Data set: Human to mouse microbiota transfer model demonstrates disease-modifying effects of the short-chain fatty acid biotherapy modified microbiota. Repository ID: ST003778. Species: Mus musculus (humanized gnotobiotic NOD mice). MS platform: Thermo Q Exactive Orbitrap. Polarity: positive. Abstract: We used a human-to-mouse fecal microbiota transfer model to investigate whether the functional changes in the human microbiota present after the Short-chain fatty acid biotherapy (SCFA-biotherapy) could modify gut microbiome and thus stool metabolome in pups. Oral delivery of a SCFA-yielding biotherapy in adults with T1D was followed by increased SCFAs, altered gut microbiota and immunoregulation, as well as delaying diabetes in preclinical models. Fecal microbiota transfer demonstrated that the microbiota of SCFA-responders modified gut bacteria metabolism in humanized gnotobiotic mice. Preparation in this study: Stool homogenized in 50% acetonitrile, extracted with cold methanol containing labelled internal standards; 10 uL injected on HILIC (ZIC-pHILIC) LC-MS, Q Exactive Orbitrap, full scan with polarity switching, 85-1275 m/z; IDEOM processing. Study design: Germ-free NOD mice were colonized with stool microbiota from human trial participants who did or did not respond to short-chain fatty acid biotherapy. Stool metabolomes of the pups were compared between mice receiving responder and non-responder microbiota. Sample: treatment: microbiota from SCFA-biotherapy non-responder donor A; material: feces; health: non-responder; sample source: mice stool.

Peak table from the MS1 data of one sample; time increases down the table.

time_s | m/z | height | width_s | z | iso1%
783 | 333.1934 | 1.0e6 | 15 | - | -
784 | 348.1454 | 2.5e6 | 19 | - | -
784 | 434.1660 | 2.3e6 | 29 | - | -
784 | 397.1613 | 1.5e6 | 26 | - | -
784 | 206.0860 | 1.2e6 | 20 | - | -
784 | 147.0768 | 1.2e6 | 22 | - | -
784 | 702.4969 | 1.1e6 | 52 | - | -
784 | 278.1121 | 1.1e6 | 22 | - | -
784 | 350.1451 | 1.1e6 | 34 | - | -
784 | 331.1496 | 1.0e6 | 38 | - | -
785 | 231.1454 | 2.5e6 | 15 | - | -
785 | 298.1019 | 2.3e6 | 23 | - | -
785 | 160.1551 | 1.5e6 | 6 | - | -
785 | 399.1863 | 1.5e6 | 10 | - | -
785 | 100.0758 | 1.1e6 | 21 | - | -
785 | 183.0771 | 1.0e6 | 20 | - | -
786 | 225.0374 | 2.3e6 | 15 | - | -
786 | 161.0923 | 2.1e6 | 20 | - | -
786 | 204.0982 | 1.7e6 | 23 | - | -
786 | 388.1359 | 1.4e6 | 25 | - | -
786 | 300.1207 | 1.4e6 | 40 | - | -
787 | 330.1163 | 4.6e6 | 31 | - | -
787 | 246.0976 | 2.7e6 | 35 | - | -
787 | 302.0869 | 2.0e6 | 28 | - | -
787 | 439.1872 | 1.1e6 | 24 | - | -
788 | 282.1197 | 4.2e6 | 29 | - | -
788 | 400.1720 | 2.5e6 | 25 | - | -
788 | 314.1836 | 1.4e6 | 15 | - | -
788 | 289.1521 | 1.3e6 | 19 | - | -
788 | 411.2241 | 1.2e6 | 36 | - | -
790 | 197.0907 | 1.5e6 | 22 | - | -
790 | 361.1985 | 1.5e6 | 24 | - | -
790 | 345.1791 | 1.1e6 | 17 | - | -
791 | 390.1069 | 2.3e6 | 20 | - | -
791 | 212.0594 | 3.5e6 | 16 | - | -
791 | 301.1032 | 2.3e6 | 26 | - | -
791 | 188.0359 | 2.2e6 | 18 | - | -
791 | 283.1287 | 1.2e6 | 19 | - | -
791 | 385.1720 | 1.0e6 | 14 | - | -
791 | 336.0918 | 1.0e6 | 17 | - | -
792 | 314.1092 | 4.0e6 | 20 | - | -
792 | 244.1184 | 3.7e6 | 18 | - | -
792 | 318.1782 | 2.1e6 | 17 | - | -
792 | 408.1181 | 1.5e6 | 19 | - | -
792 | 280.2124 | 1.4e6 | 31 | - | -
793 | 226.1079 | 1.3e6 | 15 | - | -
793 | 246.0614 | 1.1e6 | 17 | - | -
794 | 321.1484 | 1.7e6 | 28 | - | -
794 | 172.0675 | 1.6e6 | 17 | - | -
794 | 313.1152 | 1.5e6 | 6 | - | -
794 | 259.1400 | 1.4e6 | 11 | - | -
794 | 394.1708 | 1.2e6 | 29 | - | -
794 | 230.1390 | 1.2e6 | 16 | - | -
795 | 286.1767 | 1.3e6 | 21 | - | -
795 | 430.1574 | 1.2e6 | 31 | - | -
796 | 239.1508 | 2.3e6 | 16 | - | -
797 | 190.1192 | 4.8e6 | 15 | - | -
797 | 301.1520 | 3.0e6 | 20 | - | -
797 | 415.1714 | 1.8e6 | 33 | - | -
797 | 404.2510 | 1.1e6 | 15 | - | -
798 | 203.1396 | 3.8e6 | 16 | - | -
798 | 296.1357 | 2.2e6 | 60 | - | -
798 | 347.1571 | 1.3e6 | 29 | - | -
798 | 317.1712 | 1.0e6 | 18 | - | -
799 | 374.2397 | 2.2e6 | 27 | - | -
799 | 290.1711 | 1.6e6 | 16 | - | -
799 | 302.1225 | 1.5e6 | 33 | - | -
799 | 329.1466 | 1.4e6 | 16 | - | -
800 | 314.1446 | 1.6e6 | 36 | - | -
800 | 374.1439 | 1.6e6 | 40 | - | -
800 | 331.2092 | 1.1e6 | 21 | - | -
801 | 387.1893 | 1.8e6 | 30 | - | -
801 | 297.1193 | 1.4e6 | 44 | - | -
801 | 290.1499 | 1.3e6 | 15 | - | -
801 | 336.1290 | 1.2e6 | 17 | - | -
801 | 380.1817 | 3.4e6 | 26 | - | -
801 | 246.1342 | 2.8e6 | 17 | - | -
801 | 436.1933 | 1.3e6 | 26 | - | -
802 | 194.1030 | 5.0e6 | 27 | - | -
802 | 217.1552 | 1.9e6 | 25 | - | -
802 | 281.1119 | 1.7e6 | 35 | - | -
802 | 256.0935 | 1.6e6 | 20 | - | -
802 | 363.1589 | 1.6e6 | 13 | - | -
802 | 222.1340 | 1.4e6 | 16 | - | -
802 | 442.1439 | 1.3e6 | 29 | - | -
802 | 233.0638 | 1.0e6 | 26 | - | -
803 | 267.1349 | 4.3e6 | 28 | - | -
803 | 332.0957 | 2.2e6 | 25 | - | -
803 | 253.1552 | 2.1e6 | 23 | - | -
803 | 316.1586 | 2.0e6 | 14 | - | -
803 | 401.2040 | 1.5e6 | 18 | - | -
803 | 274.1405 | 1.3e6 | 24 | - | -
804 | 450.1243 | 1.1e6 | 25 | - | -
804 | 217.0696 | 1.0e6 | 37 | - | -
805 | 351.1301 | 1.9e6 | 23 | - | -
805 | 211.6059 | 1.2e6 | 16 | - | -
805 | 362.1798 | 1.0e6 | 26 | - | -
806 | 289.1393 | 3.9e6 | 18 | - | -
806 | 362.1440 | 2.4e6 | 27 | - | -
806 | 296.0994 | 1.8e6 | 18 | - | -
